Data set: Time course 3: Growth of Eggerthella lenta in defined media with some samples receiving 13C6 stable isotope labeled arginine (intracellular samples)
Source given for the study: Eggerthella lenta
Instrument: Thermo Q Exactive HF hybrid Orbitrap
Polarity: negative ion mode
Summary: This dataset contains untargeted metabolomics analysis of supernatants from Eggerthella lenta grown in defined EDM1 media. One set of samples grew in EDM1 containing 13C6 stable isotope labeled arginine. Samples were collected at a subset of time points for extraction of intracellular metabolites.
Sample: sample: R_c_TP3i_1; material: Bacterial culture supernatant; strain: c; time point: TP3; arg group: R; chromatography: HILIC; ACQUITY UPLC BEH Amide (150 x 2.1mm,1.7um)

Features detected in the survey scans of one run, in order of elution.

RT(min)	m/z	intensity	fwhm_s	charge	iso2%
2.34	208.9187	1.6e4	8	-	-
2.34	150.9163	1.5e4	35	-	-
2.34	145.8622	1.3e4	27	-	-
2.34	82.9542	1.2e4	14	-	-
2.34	391.8717	1.1e4	39	-	-
2.36	173.9262	1.5e5	144	-	-
2.36	112.0171	4.9e4	5	-	-
2.36	297.9537	4.8e4	5	-	-
2.36	225.8974	4.2e4	29	-	-
2.36	258.9508	3.6e4	4	-	-
2.36	203.0927	2.3e4	13	-	-
2.36	157.0506	1.8e4	19	-	-
2.36	190.9183	1.6e4	27	-	-
2.36	253.0753	1.4e4	9	-	-
2.36	171.0663	1.4e4	21	-	-
2.36	326.9035	1.4e4	38	-	-
2.36	194.9057	1.3e4	21	-	-
2.36	212.0634	1.3e4	11	-	-
2.37	256.9503	4.0e4	6	-	-
2.37	145.9308	2.0e4	53	-	-
2.37	169.0507	1.7e4	23	-	-
2.37	210.9164	1.5e4	3	-	-
2.37	214.8197	1.5e4	7	-	-
2.37	188.8877	1.3e4	35	-	-
2.37	258.8190	1.2e4	18	-	-
2.38	183.0334	2.8e4	8	-	-
2.38	100.9461	1.8e4	44	-	-
2.38	326.8304	1.5e4	34	-	-
2.38	92.9200	1.2e4	79	-	-
2.38	339.2005	1.2e4	15	-	-
2.39	349.8674	8.0e4	57	-	-
2.39	136.9098	4.4e4	92	-	-
2.39	285.9087	4.2e4	40	-	-
2.39	113.0074	3.7e4	17	-	-
2.39	190.9771	3.2e4	20	-	-
2.39	215.0050	1.9e4	7	-	-
2.39	130.0590	1.7e4	15	-	-
2.39	217.1082	1.6e4	7	-	-
2.39	112.9902	1.6e4	5	-	-
2.40	172.8679	2.6e4	28	-	-
2.40	188.0752	1.3e4	11	-	-
2.40	241.9676	1.2e4	21	-	-
2.42	261.8926	2.7e4	29	-	-
2.42	325.8623	2.5e4	21	-	-
2.42	408.8237	1.8e4	47	-	-
2.42	321.8723	1.5e4	35	-	-
2.42	324.8463	1.4e4	18	-	-
2.42	214.8682	1.2e4	17	-	-
2.42	241.8924	1.2e4	7	-	-
2.43	180.8997	1.0e5	91	-	-
2.43	221.8425	3.1e4	30	-	-
2.43	239.0597	1.6e4	6	-	-
2.43	215.0927	1.5e4	5	-	-
2.43	297.8694	1.4e4	33	-	-
2.43	206.0823	1.3e4	15	-	-
2.43	271.9216	1.2e4	22	-	-
2.43	168.9994	1.1e4	9	-	-
2.44	126.8810	2.3e4	36	-	-
2.44	340.8549	1.6e4	35	-	-
2.44	118.9268	1.5e4	9	-	-
2.44	299.8664	1.3e4	25	-	-
2.45	187.0613	2.7e4	5	-	-
2.45	184.8899	1.2e4	33	-	-
2.47	229.8743	2.7e4	30	-	-
2.47	403.8318	1.9e4	35	-	-
2.47	146.9076	1.6e4	13	-	-
2.47	127.0149	1.2e4	4	-	-
2.47	277.8770	1.2e4	33	-	-
2.48	255.8223	1.3e5	31	-	-
2.48	257.8194	1.2e5	31	-	-
2.48	265.8510	6.2e4	33	-	-
2.48	386.8416	5.6e4	74	-	-
2.48	126.9359	3.0e4	9	-	-
2.48	388.8419	2.8e4	25	-	-
2.48	326.0368	2.2e4	30	-	-
2.48	376.8128	2.2e4	16	-	-
2.48	202.0909	1.5e4	15	-	-
2.48	370.8394	1.4e4	7	-	-
2.48	357.8269	1.4e4	17	-	-
2.48	417.8549	1.3e4	23	-	-
2.48	327.8594	1.3e4	21	-	-
2.48	321.9039	1.2e4	16	-	-
2.49	197.8899	1.3e5	34	-	-
2.49	265.8774	6.2e4	33	-	-
2.49	258.9160	6.0e4	93	-	-
2.49	98.9491	5.7e4	147	-	-
2.49	91.0195	5.5e4	19	-	-
2.49	317.8305	4.4e4	14	-	-
2.49	199.8868	4.0e4	35	-	-
2.49	182.8966	3.2e4	54	-	-
2.49	340.8363	2.9e4	33	-	-
2.49	128.9330	2.0e4	8	-	-
2.49	354.0317	1.5e4	26	-	-
2.49	227.8946	1.5e4	36	-	-
2.49	334.8637	1.5e4	23	-	-
2.49	192.9109	1.3e4	40	-	-
2.49	223.9085	1.3e4	29	-	-
2.49	172.9580	1.1e4	13	-	-
2.50	259.8163	4.8e4	30	-	-
2.50	315.8335	4.4e4	28	-	-
2.50	187.9078	1.6e4	19	-	-
2.50	190.9187	1.6e4	29	-	-
2.50	364.8737	1.3e4	32	-	-
2.50	321.2108	1.2e4	8	-	-
2.52	170.8709	3.9e4	29	-	-
2.52	165.0226	3.6e4	81	-	-
2.52	155.8971	1.3e4	32	-	-
2.53	91.0003	2.0e4	19	-	-
2.53	114.0196	1.3e4	24	-	-
2.54	253.0930	6.3e4	7	-	-
2.54	113.0083	3.5e4	13	-	-
2.55	135.0106	8.4e4	5	-	-
2.55	348.8595	2.4e4	43	-	-
2.55	339.2002	1.3e4	17	-	-
2.55	264.9475	1.2e4	31	-	-
2.55	294.8308	1.2e4	71	-	-
2.57	177.9031	1.7e4	23	-	-
2.57	246.9279	1.6e4	15	-	-
2.57	253.0754	1.1e4	6	-	-
2.58	133.0116	1.9e4	4	-	-
2.59	134.0140	3.6e4	5	-	-
2.59	287.0886	1.3e4	6	-	-
2.61	132.0152	3.1e4	4	-	-
2.61	214.8225	1.5e4	29	-	-
2.61	196.0650	1.2e4	7	-	-
2.63	187.8144	1.3e4	37	-	-
2.63	190.9389	1.2e4	8	-	-
2.63	159.0663	1.2e4	58	-	-
2.64	146.9417	1.4e4	8	-	-
2.64	207.0513	1.2e4	13	-	-
2.64	206.9217	1.2e4	8	-	-
2.65	140.9861	5.1e4	6	-	-
2.65	230.9599	3.0e4	5	-	-
2.65	190.8805	2.7e4	23	-	-
2.65	112.9809	1.6e4	32	-	-
2.65	252.9808	1.1e4	21	-	-
2.67	90.9878	5.4e4	18	-	-
2.67	147.0663	2.9e4	13	-	-
2.67	87.0452	2.5e4	5	-	-
2.68	115.0149	3.8e4	5	-	-
2.68	103.0401	3.6e4	31	-	-
2.68	218.8764	2.8e4	23	-	-
2.68	231.9994	1.5e4	10	-	-
2.68	163.0395	1.3e4	5	-	-
2.68	102.9334	1.3e4	5	-	-
2.68	213.0439	1.2e4	10	-	-
2.69	112.9634	4.0e4	23	-	-
2.69	163.0057	1.6e4	20	-	-
2.70	191.0733	4.6e4	4	-	-
2.70	161.0432	3.1e4	5	-	-
2.70	188.0421	1.2e4	4	-	-
2.72	104.0209	1.7e5	7	-	-
2.72	145.0314	4.3e4	5	-	-
2.72	233.0455	3.4e4	5	-	-
2.73	205.0503	2.6e4	6	-	-
2.73	189.0384	2.5e4	7	-	-
2.73	204.0542	2.0e4	6	-	-
2.73	218.0136	1.7e4	20	-	-
2.73	232.0491	1.6e4	8	-	-
2.73	160.0471	1.6e4	5	-	-
2.74	134.0143	9.3e4	10	-	-
2.74	117.0001	3.2e4	22	-	-
2.74	167.0164	1.4e4	26	-	-
2.74	140.9939	1.1e4	20	-	-
2.75	107.0129	3.6e4	39	-	-
2.75	204.9425	1.4e4	20	-	-
2.75	174.0595	1.4e4	15	-	-
2.75	115.0208	1.3e4	32	-	-
2.76	247.0052	4.1e4	23	-	-
2.76	130.0172	2.7e4	19	-	-
2.76	104.9975	1.2e4	22	-	-
2.78	249.0212	9.8e4	14	-	-
2.78	212.1295	1.8e4	21	-	-
2.78	143.9327	1.6e4	32	-	-
2.79	203.0214	1.3e5	17	-	-
2.79	177.0191	5.7e4	14	-	-
2.79	178.0182	4.5e4	21	-	-
2.79	87.0088	3.6e4	7	-	-
2.79	175.0205	2.9e4	14	-	-
2.79	164.9839	2.2e4	17	-	-
2.79	194.0305	1.9e4	15	-	-
2.79	210.9896	1.9e4	17	-	-
2.79	206.0130	1.5e4	13	-	-
2.80	132.0158	1.7e5	22	-	-
2.80	248.0248	1.1e5	14	-	-
2.80	151.0227	8.5e4	16	-	-
2.80	176.0230	5.3e4	15	-	-
2.80	221.0261	4.6e4	14	-	-
2.80	150.0263	4.5e4	15	-	-
2.80	84.0092	4.2e4	51	-	-
2.80	131.0137	3.5e4	17	-	-
2.80	219.0102	3.4e4	15	-	-
2.80	247.0285	3.3e4	15	-	-
2.80	106.0165	2.2e4	29	-	-
2.80	150.0234	2.1e4	17	-	-
2.80	201.9833	2.1e4	52	-	-
2.80	157.0506	1.6e4	11	-	-
2.80	232.0126	1.6e4	15	-	-
2.80	146.9414	1.5e4	20	-	-
2.80	212.0857	1.3e4	5	-	-
